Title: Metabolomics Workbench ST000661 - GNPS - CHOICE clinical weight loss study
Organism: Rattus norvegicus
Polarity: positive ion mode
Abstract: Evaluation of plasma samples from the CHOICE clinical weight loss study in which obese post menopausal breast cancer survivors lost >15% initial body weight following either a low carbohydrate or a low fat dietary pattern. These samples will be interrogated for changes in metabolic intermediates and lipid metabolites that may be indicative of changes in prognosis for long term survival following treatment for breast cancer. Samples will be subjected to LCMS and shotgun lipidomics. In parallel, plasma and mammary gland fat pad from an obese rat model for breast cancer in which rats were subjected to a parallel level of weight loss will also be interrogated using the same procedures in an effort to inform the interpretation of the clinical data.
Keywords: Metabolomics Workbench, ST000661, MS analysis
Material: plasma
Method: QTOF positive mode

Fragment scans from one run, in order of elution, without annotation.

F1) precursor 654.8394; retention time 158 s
337.026 (0.045)  393.089 (0.042)  525.183 (0.118)  581.245 (0.485)  582.249 (0.081)  637.309 (1.000)  638.313 (0.261)

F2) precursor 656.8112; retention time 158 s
525.183 (0.103)  527.190 (0.056)  581.247 (0.383)  582.244 (0.065)  582.266 (0.048)  583.252 (0.348)  637.308 (0.980)  639.314 (1.000)  654.338 (0.102)  656.812 (0.216)

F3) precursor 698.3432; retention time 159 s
525.182 (0.029)  526.186 (0.068)  581.244 (0.095)  582.249 (0.329)  637.308 (0.111)  638.312 (1.000)

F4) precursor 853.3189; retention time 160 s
217.018 (0.338)  617.183 (0.018)  659.289 (0.667)  853.322 (1.000)

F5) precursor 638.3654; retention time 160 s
337.025 (0.081)  338.028 (0.040)  393.088 (0.075)  394.091 (0.061)  469.121 (0.027)  470.124 (0.048)  525.182 (0.098)  526.186 (0.289)  581.246 (0.174)  582.250 (1.000)

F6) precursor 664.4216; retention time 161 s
184.074 (0.292)  337.023 (0.026)  393.091 (0.025)  400.992 (0.015)  525.185 (0.026)  526.182 (0.061)  581.255 (0.017)  582.248 (0.109)  662.346 (0.016)  664.426 (1.000)

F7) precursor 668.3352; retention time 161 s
355.082 (0.049)  525.181 (0.132)  581.250 (0.398)  632.172 (0.190)  632.209 (0.052)  633.218 (0.130)  637.306 (1.000)  640.239 (0.052)  650.413 (0.101)  654.342 (0.040)

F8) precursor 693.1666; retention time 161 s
184.076 (0.170)  303.142 (0.219)  561.217 (0.297)  606.829 (0.206)  633.165 (1.000)  633.183 (0.211)  633.195 (0.351)

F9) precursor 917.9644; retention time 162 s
599.815 (0.238)  599.844 (0.031)  659.294 (0.019)  659.316 (0.019)  886.411 (0.067)  917.971 (1.000)

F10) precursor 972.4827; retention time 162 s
525.183 (0.026)  581.246 (0.161)  635.285 (0.026)  637.309 (1.000)  642.315 (0.025)  654.333 (0.260)  972.490 (0.332)

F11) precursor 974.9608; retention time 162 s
525.207 (0.068)  581.243 (0.089)  581.256 (0.299)  637.307 (0.908)  637.338 (0.173)  654.349 (0.019)  657.215 (0.170)  659.288 (0.592)  719.340 (0.059)  974.961 (1.000)

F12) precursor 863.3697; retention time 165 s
116.968 (0.019)  195.036 (0.256)  613.263 (0.008)  669.332 (0.113)  767.266 (0.007)  803.050 (0.017)  803.221 (0.011)  845.199 (0.008)  860.625 (0.010)  863.365 (1.000)

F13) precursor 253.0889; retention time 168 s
59.064 (0.440)  88.940 (0.025)  114.952 (0.031)  116.968 (0.852)  134.978 (0.046)  152.989 (0.027)  195.037 (1.000)  253.091 (0.070)

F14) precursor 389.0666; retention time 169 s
116.969 (0.308)  134.979 (0.043)  152.989 (0.024)  195.036 (1.000)  371.056 (0.160)  389.066 (0.045)

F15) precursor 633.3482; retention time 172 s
498.152 (0.729)  555.151 (0.194)  556.158 (0.203)  560.155 (0.147)  571.180 (1.000)  573.157 (0.096)  615.174 (0.342)  616.180 (0.654)  618.163 (0.104)  633.341 (0.199)

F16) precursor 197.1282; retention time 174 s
88.939 (0.118)  113.035 (0.482)  114.953 (0.056)  116.970 (1.000)  117.972 (0.227)  118.976 (0.149)  137.033 (0.054)  137.106 (0.054)  155.081 (0.485)  197.129 (0.906)

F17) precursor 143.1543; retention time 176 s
59.064 (0.157)  59.089 (0.005)  60.050 (0.082)  84.083 (0.064)  101.008 (0.007)  101.036 (0.007)  101.109 (0.148)  102.092 (0.132)  143.155 (1.000)

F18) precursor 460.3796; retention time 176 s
182.083 (0.031)  194.083 (0.166)  195.034 (0.016)  250.149 (0.018)  266.153 (0.038)  300.204 (0.030)  320.219 (0.052)  425.321 (0.060)  425.358 (0.036)  460.378 (1.000)

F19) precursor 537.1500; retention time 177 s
207.031 (0.044)  223.063 (0.144)  266.999 (0.276)  281.053 (0.308)  297.089 (0.054)  326.978 (0.043)  341.017 (0.049)  355.072 (0.784)  371.104 (1.000)  519.139 (0.061)

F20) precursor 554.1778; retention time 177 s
207.032 (0.124)  223.064 (0.366)  267.000 (0.262)  281.052 (0.302)  297.083 (0.082)  355.071 (0.855)  371.103 (1.000)  519.140 (0.054)  537.151 (0.072)  554.177 (0.166)

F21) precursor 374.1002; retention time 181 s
73.051 (0.136)  268.007 (0.283)  268.998 (0.144)  269.993 (0.317)  282.045 (0.045)  284.054 (0.091)  288.011 (0.122)  357.078 (0.085)  358.071 (1.000)  374.102 (0.506)

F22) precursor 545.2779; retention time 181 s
144.947 (0.025)  183.041 (0.175)  229.003 (0.345)  361.099 (0.020)  379.110 (0.081)  435.170 (1.000)  545.283 (0.276)

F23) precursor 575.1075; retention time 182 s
135.064 (0.025)  385.955 (0.059)  400.988 (0.123)  401.985 (0.102)  463.014 (0.082)  464.005 (0.246)  480.042 (0.203)  540.069 (0.059)  540.088 (0.105)  575.109 (1.000)

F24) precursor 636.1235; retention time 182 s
384.956 (0.227)  441.992 (0.315)  446.970 (0.450)  463.002 (0.764)  525.019 (1.000)  541.049 (0.723)  541.084 (0.100)  618.007 (0.353)  619.106 (0.149)  636.131 (0.145)

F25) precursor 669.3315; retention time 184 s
369.189 (0.115)  441.993 (0.188)  557.212 (0.077)  609.066 (0.083)  613.270 (0.160)  613.288 (0.107)  616.174 (0.151)  633.183 (0.252)  635.016 (0.078)  669.339 (1.000)

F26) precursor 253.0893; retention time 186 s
59.064 (0.434)  88.937 (0.030)  114.953 (0.031)  116.968 (0.774)  134.978 (0.051)  152.990 (0.038)  195.036 (1.000)  253.091 (0.093)

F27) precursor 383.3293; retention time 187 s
81.068 (0.005)  95.091 (0.038)  147.137 (0.020)  159.119 (0.014)  197.086 (0.016)  309.210 (0.231)  323.228 (0.086)  383.331 (1.000)

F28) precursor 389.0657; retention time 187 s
116.969 (0.315)  134.978 (0.045)  152.989 (0.023)  195.037 (1.000)  371.056 (0.182)  389.067 (0.046)

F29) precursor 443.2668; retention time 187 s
116.967 (0.052)  195.037 (0.055)  309.211 (1.000)  323.230 (0.083)  327.222 (0.162)  365.235 (0.023)  383.250 (0.144)  443.269 (0.786)

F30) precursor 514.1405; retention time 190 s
135.062 (0.552)  309.212 (0.159)  324.985 (0.130)  341.020 (0.410)  341.044 (0.100)  403.034 (1.000)  419.060 (0.301)  419.076 (0.180)  479.097 (0.203)  514.141 (0.211)

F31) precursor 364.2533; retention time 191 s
253.253 (0.039)  254.257 (0.030)  255.261 (0.077)  272.266 (0.031)  323.226 (1.000)  329.297 (0.344)  341.236 (0.109)  347.307 (0.215)  364.251 (0.032)

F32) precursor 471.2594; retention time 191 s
217.017 (0.045)  248.871 (0.016)  277.067 (0.068)  308.931 (0.054)  409.722 (0.082)  411.028 (0.330)  429.040 (0.042)  433.025 (0.021)  471.256 (1.000)

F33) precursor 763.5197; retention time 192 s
309.211 (0.184)  327.221 (0.017)  383.247 (0.095)  401.258 (0.095)  419.224 (0.098)  475.289 (0.024)  635.495 (0.136)  653.504 (0.185)  727.541 (0.268)  763.518 (1.000)

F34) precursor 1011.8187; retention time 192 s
309.209 (0.043)  635.497 (0.027)  653.502 (0.026)  667.520 (1.000)  727.544 (0.122)  1011.816 (0.989)

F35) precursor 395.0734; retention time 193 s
98.941 (0.079)  140.986 (0.107)  201.044 (1.000)  395.075 (0.691)

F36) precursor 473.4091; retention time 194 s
189.101 (0.065)  195.036 (0.029)  195.043 (0.061)  201.049 (0.033)  279.099 (0.107)  309.213 (0.036)  310.216 (0.123)  323.230 (0.051)  455.401 (0.259)  473.413 (1.000)

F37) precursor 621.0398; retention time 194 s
232.983 (0.114)  324.911 (0.210)  427.012 (1.000)  445.026 (0.141)  516.935 (0.065)  527.016 (0.065)  557.166 (0.160)  557.200 (0.067)  603.035 (0.726)  621.042 (0.854)

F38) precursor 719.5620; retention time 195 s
184.073 (1.000)  427.025 (0.642)  599.229 (0.304)  659.246 (0.638)

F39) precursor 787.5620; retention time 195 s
184.072 (0.327)  309.225 (0.332)  383.262 (0.185)  443.273 (1.000)  481.215 (0.259)  705.463 (0.188)  705.489 (0.188)  727.296 (0.254)  727.556 (0.255)  787.554 (0.543)

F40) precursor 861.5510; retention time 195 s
184.071 (0.040)  232.983 (0.038)  325.038 (0.065)  503.241 (0.247)  517.254 (0.224)  577.275 (0.597)  649.173 (0.049)  801.394 (0.043)  801.542 (0.054)  861.547 (1.000)

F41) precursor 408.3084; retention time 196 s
116.972 (0.214)  206.150 (0.176)  221.175 (0.708)  250.180 (0.589)  266.175 (0.271)  307.249 (1.000)  308.252 (0.298)  326.222 (0.307)  362.304 (0.755)  408.314 (0.401)

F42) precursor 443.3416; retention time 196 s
173.014 (0.025)  211.104 (0.037)  309.211 (0.324)  323.227 (1.000)  324.226 (0.045)  327.225 (0.057)  341.237 (0.148)  383.178 (0.111)  383.254 (0.248)  383.284 (0.031)

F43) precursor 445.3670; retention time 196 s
59.065 (0.534)  59.088 (0.169)  147.068 (0.267)  217.021 (0.324)  251.085 (0.348)  311.214 (0.291)  324.995 (0.297)  325.245 (0.396)  341.020 (1.000)  429.093 (0.342)

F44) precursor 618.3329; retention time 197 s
232.986 (0.013)  424.173 (0.014)  500.152 (0.020)  517.258 (0.121)  541.049 (0.019)  558.079 (0.013)  558.172 (0.015)  559.171 (0.111)  577.274 (0.022)  618.335 (1.000)

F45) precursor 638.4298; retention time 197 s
386.954 (0.190)  448.977 (0.183)  465.000 (0.497)  526.023 (0.132)  527.019 (1.000)  542.045 (0.161)  543.055 (0.541)  582.241 (0.134)  603.081 (0.492)  638.432 (0.536)

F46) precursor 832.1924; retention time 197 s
441.988 (0.009)  521.146 (0.032)  594.170 (0.104)  619.029 (0.022)  636.123 (0.006)  638.161 (0.223)  638.189 (0.022)  656.167 (0.030)  772.104 (0.025)  832.190 (1.000)

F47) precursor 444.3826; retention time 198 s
59.066 (0.501)  59.077 (0.068)  184.073 (0.131)  217.011 (0.033)  324.230 (1.000)  337.189 (0.122)  384.268 (0.131)  444.379 (0.625)

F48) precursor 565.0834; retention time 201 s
116.968 (0.027)  195.036 (0.250)  268.950 (0.022)  310.997 (0.049)  329.010 (0.155)  353.045 (0.031)  371.056 (1.000)  565.087 (0.070)

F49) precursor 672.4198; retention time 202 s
116.970 (0.025)  195.036 (0.197)  442.371 (0.057)  460.381 (0.222)  478.391 (1.000)  614.178 (0.032)  672.421 (0.488)

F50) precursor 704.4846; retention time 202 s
184.074 (0.186)  184.091 (0.025)  223.062 (0.014)  355.067 (0.076)  460.382 (0.025)  486.291 (0.026)  510.309 (0.016)  557.168 (0.017)  644.331 (0.054)  704.485 (1.000)

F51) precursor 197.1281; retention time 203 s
88.936 (0.152)  113.034 (0.358)  113.048 (0.257)  116.968 (1.000)  116.983 (0.218)  117.972 (0.216)  118.979 (0.264)  139.086 (0.143)  155.079 (0.502)  197.129 (0.869)

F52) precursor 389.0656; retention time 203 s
116.969 (0.350)  134.979 (0.046)  152.989 (0.023)  195.036 (1.000)  371.055 (0.186)  389.066 (0.055)

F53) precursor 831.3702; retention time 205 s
116.968 (0.017)  195.035 (0.232)  441.983 (0.056)  442.993 (0.022)  618.004 (0.049)  619.008 (0.083)  637.168 (0.018)  637.348 (0.194)  813.047 (0.061)  831.374 (1.000)

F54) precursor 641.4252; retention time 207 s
219.175 (1.000)  371.055 (0.130)  383.144 (0.060)  384.143 (0.050)  458.143 (0.033)  530.001 (0.035)  546.056 (0.036)  581.112 (0.049)  581.280 (0.037)  606.190 (0.260)

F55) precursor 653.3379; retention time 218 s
181.027 (0.070)  369.184 (1.000)  447.170 (0.313)  541.164 (0.162)  597.220 (0.257)  597.282 (0.118)  617.179 (0.035)  621.318 (0.096)  653.338 (0.971)

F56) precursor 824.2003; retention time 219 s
586.170 (0.163)  619.173 (0.044)  630.005 (0.184)  630.174 (0.478)  650.993 (0.052)  712.996 (0.044)  762.220 (0.034)  764.013 (0.056)  766.184 (0.023)  824.207 (1.000)

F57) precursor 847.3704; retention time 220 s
116.969 (0.103)  195.036 (0.884)  195.989 (0.021)  369.182 (0.098)  653.156 (0.108)  653.352 (0.052)  829.191 (0.059)  829.230 (0.044)  847.367 (1.000)

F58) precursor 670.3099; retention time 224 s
541.158 (0.118)  597.222 (0.340)  597.259 (0.039)  610.077 (0.075)  632.167 (0.061)  632.194 (0.061)  635.159 (0.043)  653.288 (1.000)  653.360 (0.138)  670.310 (0.210)

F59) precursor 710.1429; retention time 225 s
135.063 (0.437)  525.024 (0.215)  536.969 (0.225)  537.019 (1.000)  587.036 (0.170)  599.037 (0.450)  615.062 (0.522)  675.097 (0.456)  675.120 (0.252)  710.136 (0.503)

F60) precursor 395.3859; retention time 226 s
98.941 (0.083)  140.986 (0.132)  146.873 (0.101)  149.025 (0.272)  195.035 (0.117)  201.046 (1.000)  232.983 (0.213)  233.987 (0.320)  335.100 (0.153)  378.332 (0.108)

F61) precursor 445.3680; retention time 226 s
57.073 (0.070)  139.145 (0.073)  167.072 (0.339)  167.083 (0.067)  341.013 (0.230)  427.347 (0.064)  427.374 (0.043)  445.364 (1.000)

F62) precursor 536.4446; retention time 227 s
59.062 (0.084)  104.109 (0.056)  147.065 (0.099)  195.040 (0.152)  281.052 (0.457)  399.049 (0.545)  415.030 (1.000)  478.387 (0.827)  536.450 (0.731)

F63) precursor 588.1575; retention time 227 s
135.063 (0.424)  326.968 (0.536)  403.039 (0.201)  415.039 (0.254)  465.048 (0.102)  477.055 (1.000)  481.085 (0.225)  493.088 (0.261)  553.129 (0.082)  588.160 (0.240)

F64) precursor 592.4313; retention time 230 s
104.107 (0.035)  184.074 (0.141)  341.054 (0.030)  418.039 (0.020)  471.256 (0.023)  481.057 (0.045)  485.088 (0.026)  532.311 (0.056)  574.430 (0.106)  592.436 (1.000)

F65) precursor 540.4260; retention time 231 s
123.118 (0.021)  195.036 (0.027)  283.261 (0.053)  340.315 (0.111)  341.030 (0.035)  421.365 (0.059)  480.248 (0.063)  540.433 (1.000)

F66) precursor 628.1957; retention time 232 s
223.064 (0.356)  267.000 (0.246)  281.052 (0.253)  297.083 (0.116)  341.019 (0.236)  355.072 (1.000)  371.103 (0.898)  429.091 (0.206)  445.122 (0.346)  628.197 (0.359)

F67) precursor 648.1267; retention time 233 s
135.062 (0.416)  223.063 (0.243)  266.999 (0.443)  281.051 (0.475)  341.021 (0.244)  355.070 (0.666)  475.006 (0.833)  537.022 (1.000)  553.054 (0.588)  648.128 (0.402)

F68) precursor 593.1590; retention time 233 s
73.049 (0.035)  221.087 (0.106)  266.999 (0.248)  281.053 (0.175)  355.072 (1.000)  371.101 (0.064)  400.984 (0.084)  415.039 (0.025)  489.052 (0.022)  593.163 (0.241)

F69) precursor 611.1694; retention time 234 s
223.065 (0.157)  266.999 (0.198)  281.055 (0.107)  341.020 (0.104)  355.072 (1.000)  371.102 (0.829)  429.092 (0.135)  445.122 (0.194)  593.159 (0.152)  611.175 (0.090)

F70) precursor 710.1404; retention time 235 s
135.063 (0.385)  197.079 (0.122)  525.016 (0.089)  537.021 (1.000)  599.038 (0.498)  615.071 (0.368)  650.117 (0.456)  675.096 (0.238)  693.120 (0.080)  710.145 (0.438)

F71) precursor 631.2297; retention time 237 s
223.064 (0.253)  355.072 (0.304)  356.070 (0.659)  357.069 (0.719)  358.069 (0.868)  371.102 (0.315)  372.103 (0.799)  373.101 (0.860)  374.101 (1.000)  448.121 (0.407)

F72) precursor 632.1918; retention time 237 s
225.063 (0.175)  357.069 (0.538)  358.069 (0.232)  359.069 (0.355)  372.103 (0.150)  373.101 (0.650)  374.102 (0.273)  375.099 (0.454)  449.120 (0.211)  632.193 (1.000)

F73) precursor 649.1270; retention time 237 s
135.062 (0.047)  462.992 (0.050)  476.000 (0.134)  537.026 (0.047)  538.020 (0.198)  614.096 (0.201)  620.175 (0.133)  630.988 (0.046)  630.999 (0.061)  649.125 (1.000)

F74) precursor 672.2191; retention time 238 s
59.065 (0.154)  195.035 (0.067)  339.881 (0.082)  371.855 (0.096)  441.987 (1.000)  477.965 (0.190)  547.026 (0.053)  618.008 (0.947)  636.017 (0.420)  672.225 (0.741)

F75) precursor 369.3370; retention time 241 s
59.064 (0.180)  71.084 (0.198)  85.067 (1.000)  95.085 (0.153)  161.136 (0.227)  195.031 (0.156)  243.212 (0.157)  267.266 (0.183)  339.320 (0.247)  339.335 (0.185)

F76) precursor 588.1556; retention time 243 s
135.062 (0.547)  326.966 (0.383)  341.022 (0.121)  403.044 (0.148)  415.040 (0.403)  477.057 (1.000)  493.086 (0.229)  553.133 (0.141)  571.129 (0.166)  588.164 (0.377)

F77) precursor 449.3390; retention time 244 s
59.064 (1.000)  116.968 (0.129)  195.039 (0.106)  223.064 (0.038)  255.001 (0.150)  255.013 (0.034)  273.029 (0.044)  388.974 (0.053)  431.020 (0.061)  449.339 (0.618)

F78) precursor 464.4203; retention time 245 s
166.089 (0.067)  167.091 (0.070)  177.092 (0.089)  191.106 (0.088)  203.105 (0.077)  205.119 (0.073)  281.052 (0.089)  355.071 (0.163)  429.371 (0.569)  446.392 (1.000)

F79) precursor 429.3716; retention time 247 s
165.092 (0.276)  184.073 (0.267)  195.037 (0.316)  235.068 (0.102)  268.947 (0.049)  308.955 (0.052)  329.018 (0.215)  368.957 (0.057)  371.061 (0.477)  429.376 (1.000)

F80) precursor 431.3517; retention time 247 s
116.968 (0.194)  134.979 (0.046)  167.069 (0.038)  174.148 (0.029)  175.149 (0.024)  193.087 (0.022)  195.036 (0.589)  237.084 (1.000)  298.288 (0.052)  431.353 (0.116)

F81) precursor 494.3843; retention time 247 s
139.064 (0.076)  191.110 (0.089)  370.353 (0.031)  405.365 (0.651)  416.339 (0.231)  431.353 (0.067)  476.384 (0.141)  478.042 (0.071)  494.387 (1.000)

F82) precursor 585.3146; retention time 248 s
116.971 (0.102)  195.037 (1.000)  195.870 (0.022)  196.041 (0.042)  197.038 (0.051)  372.064 (0.023)  373.069 (0.053)  401.015 (0.031)  524.972 (0.117)

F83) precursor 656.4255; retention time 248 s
116.970 (0.074)  195.035 (1.000)  444.379 (0.341)  445.372 (0.053)  462.395 (0.919)  462.438 (0.054)  615.174 (0.087)  615.217 (0.083)  639.302 (0.064)  656.423 (0.799)

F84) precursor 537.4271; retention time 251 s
59.064 (0.304)  195.035 (0.115)  281.052 (0.043)  282.050 (0.043)  355.074 (0.036)  416.043 (0.034)  417.007 (0.036)  442.139 (0.070)  520.241 (0.038)  537.429 (1.000)

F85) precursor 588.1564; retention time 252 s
135.063 (0.636)  326.968 (0.996)  403.032 (0.548)  415.038 (0.975)  465.049 (0.799)  477.053 (1.000)  481.081 (0.753)  493.085 (0.446)  553.128 (0.358)  588.160 (0.371)

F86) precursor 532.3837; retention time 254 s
59.065 (0.198)  71.096 (0.072)  123.117 (0.095)  129.055 (0.098)  163.147 (0.439)  195.039 (1.000)  307.298 (0.301)  352.262 (0.323)  412.279 (0.349)  491.250 (0.571)

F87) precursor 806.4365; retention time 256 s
59.067 (0.648)  184.079 (0.433)  611.173 (0.563)  611.211 (0.563)  612.164 (0.451)  702.197 (0.483)  744.286 (0.621)  748.382 (0.654)  753.235 (1.000)  771.207 (0.506)

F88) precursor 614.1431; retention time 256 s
223.066 (0.445)  326.970 (0.395)  341.020 (0.540)  400.984 (0.525)  475.001 (0.381)  563.075 (0.441)  579.101 (1.000)  579.144 (0.447)  597.125 (0.654)  614.138 (0.433)

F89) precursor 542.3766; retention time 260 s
207.032 (0.320)  209.028 (0.512)  223.063 (0.492)  225.062 (0.593)  226.054 (0.322)  283.050 (0.589)  285.044 (0.487)  419.337 (0.329)  507.343 (0.556)  525.116 (1.000)

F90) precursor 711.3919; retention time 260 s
59.063 (0.068)  135.062 (0.092)  197.078 (0.049)  526.023 (0.060)  538.019 (0.136)  600.039 (0.159)  616.072 (0.064)  676.107 (0.101)  694.119 (0.079)  711.393 (1.000)

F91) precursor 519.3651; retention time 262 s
59.064 (0.075)  177.053 (0.110)  195.037 (0.081)  281.053 (0.111)  347.292 (0.049)  415.022 (0.045)  459.277 (0.059)  475.378 (0.084)  501.362 (0.491)  519.368 (1.000)

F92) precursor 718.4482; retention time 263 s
184.070 (0.032)  540.028 (0.019)  603.535 (0.070)  633.148 (0.007)  677.334 (0.033)  716.159 (0.007)  718.451 (1.000)

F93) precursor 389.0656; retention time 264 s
116.969 (0.329)  134.980 (0.055)  152.989 (0.023)  195.036 (1.000)  371.056 (0.165)  389.067 (0.046)

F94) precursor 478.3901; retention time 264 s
207.033 (0.141)  221.084 (0.168)  223.065 (0.226)  266.999 (0.213)  281.051 (0.529)  297.080 (0.236)  355.072 (0.539)  371.103 (0.643)  460.381 (0.490)  478.395 (1.000)

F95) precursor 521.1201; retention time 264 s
147.071 (0.073)  207.031 (0.607)  223.057 (0.158)  223.070 (0.541)  225.041 (0.136)  281.051 (1.000)  297.086 (0.078)  299.060 (0.287)  503.107 (0.271)  521.123 (0.206)

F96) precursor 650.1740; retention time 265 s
135.063 (0.910)  197.081 (0.611)  326.970 (0.915)  388.991 (0.821)  477.043 (0.477)  477.063 (1.000)  539.063 (0.859)  539.082 (0.715)  555.107 (0.500)  650.168 (0.789)

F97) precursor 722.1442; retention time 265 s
135.065 (0.239)  460.954 (0.803)  465.047 (0.136)  549.024 (1.000)  549.066 (0.241)  611.038 (0.260)  611.064 (0.117)  627.072 (0.488)  627.116 (0.198)  722.142 (0.496)

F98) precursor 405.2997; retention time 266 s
71.088 (0.087)  116.968 (0.297)  116.983 (0.051)  149.025 (0.533)  195.036 (1.000)  211.029 (0.082)  344.981 (0.117)  344.994 (0.070)  345.065 (0.052)  405.296 (0.427)

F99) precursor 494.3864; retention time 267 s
59.062 (0.056)  360.330 (0.062)  376.296 (0.060)  405.361 (0.126)  435.348 (0.117)  436.307 (0.057)  447.348 (0.234)  453.338 (0.081)  476.376 (0.127)  494.386 (1.000)

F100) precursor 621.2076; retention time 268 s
232.983 (0.091)  324.910 (0.198)  341.020 (0.124)  427.014 (1.000)  429.091 (0.244)  445.028 (0.087)  588.035 (0.063)  603.032 (0.571)  603.199 (0.169)  621.202 (0.096)

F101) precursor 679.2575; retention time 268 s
59.068 (0.080)  217.024 (0.057)  335.181 (0.095)  507.164 (0.058)  600.988 (0.127)  618.190 (0.097)  619.008 (0.097)  619.188 (1.000)  619.291 (0.376)  619.307 (0.161)

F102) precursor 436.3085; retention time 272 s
149.028 (0.113)  153.055 (0.146)  195.036 (0.173)  250.187 (0.070)  296.196 (0.134)  310.208 (0.078)  374.276 (0.300)  376.292 (0.767)  418.347 (0.091)  436.312 (1.000)

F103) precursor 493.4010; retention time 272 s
59.066 (1.000)  169.076 (0.226)  195.040 (0.586)  257.007 (0.348)  299.202 (0.300)  326.965 (0.235)  376.291 (0.336)  392.164 (0.344)  452.126 (0.369)  493.394 (0.385)

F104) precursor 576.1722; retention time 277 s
299.035 (0.054)  315.057 (0.120)  415.117 (0.042)  463.053 (0.348)  479.082 (1.000)  479.112 (0.060)  520.109 (0.859)  520.163 (0.059)  559.479 (0.061)  576.174 (0.995)

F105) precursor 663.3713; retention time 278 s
400.988 (0.460)  401.989 (0.760)  478.068 (0.238)  490.061 (0.467)  540.072 (0.578)  551.077 (0.221)  552.074 (0.335)  556.104 (0.412)  568.104 (0.359)  663.376 (1.000)

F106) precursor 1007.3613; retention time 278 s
479.093 (0.072)  618.016 (0.023)  619.009 (0.019)  643.295 (0.010)  895.236 (0.375)  895.299 (0.017)  947.181 (0.017)  947.294 (0.017)  951.300 (0.201)  1007.364 (1.000)

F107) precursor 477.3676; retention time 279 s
59.065 (0.226)  243.175 (0.100)  271.206 (0.185)  271.219 (0.132)  279.116 (0.201)  305.032 (0.210)  335.179 (0.517)  361.093 (0.183)  361.113 (0.198)  417.160 (1.000)

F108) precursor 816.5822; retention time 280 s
116.969 (0.086)  195.037 (1.000)  196.040 (0.185)  816.582 (0.106)

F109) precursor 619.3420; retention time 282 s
215.151 (0.087)  223.053 (0.706)  224.064 (0.265)  279.110 (0.296)  431.144 (0.368)  509.196 (1.000)  546.167 (0.414)  560.156 (0.280)  619.336 (0.662)

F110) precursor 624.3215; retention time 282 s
223.051 (0.028)  280.118 (0.027)  337.187 (0.025)  455.130 (0.049)  456.132 (0.038)  511.193 (0.114)  512.193 (0.195)  567.255 (0.061)  568.255 (0.170)  624.322 (1.000)

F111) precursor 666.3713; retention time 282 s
223.053 (0.022)  335.178 (0.023)  433.155 (0.032)  453.128 (0.031)  509.188 (0.120)  565.249 (0.097)  621.313 (1.000)  666.370 (0.975)

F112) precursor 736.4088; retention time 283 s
116.106 (0.139)  223.053 (0.120)  433.149 (0.101)  565.244 (0.268)  621.305 (0.422)  621.329 (0.362)  622.319 (0.362)  623.325 (0.437)  695.238 (0.276)  736.413 (1.000)

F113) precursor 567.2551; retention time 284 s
223.053 (0.084)  224.055 (0.060)  273.222 (0.055)  336.182 (0.064)  399.066 (0.051)  454.122 (0.060)  455.126 (0.138)  510.196 (0.147)  511.195 (0.498)  567.256 (1.000)

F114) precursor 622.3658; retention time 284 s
223.053 (0.227)  279.116 (0.215)  280.119 (0.180)  335.179 (0.170)  336.183 (0.220)  453.125 (0.230)  454.129 (0.351)  509.188 (0.462)  510.191 (1.000)  566.254 (0.704)

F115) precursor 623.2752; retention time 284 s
223.052 (0.191)  224.056 (0.154)  280.119 (0.153)  336.181 (0.138)  454.127 (0.204)  455.130 (0.276)  510.192 (0.567)  511.194 (1.000)  566.253 (0.231)  567.256 (0.815)

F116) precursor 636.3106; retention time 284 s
223.053 (0.377)  224.058 (0.343)  280.122 (0.261)  434.159 (0.286)  441.988 (0.250)  454.139 (0.234)  455.128 (0.773)  510.193 (0.331)  511.183 (0.207)  623.320 (1.000)

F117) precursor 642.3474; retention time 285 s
281.123 (0.040)  456.139 (0.047)  511.199 (0.047)  512.194 (0.167)  513.197 (0.127)  568.259 (0.052)  569.264 (0.130)  624.325 (0.146)  625.326 (1.000)  642.352 (0.164)

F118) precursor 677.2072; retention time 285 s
558.169 (0.045)  616.183 (0.141)  617.183 (1.000)
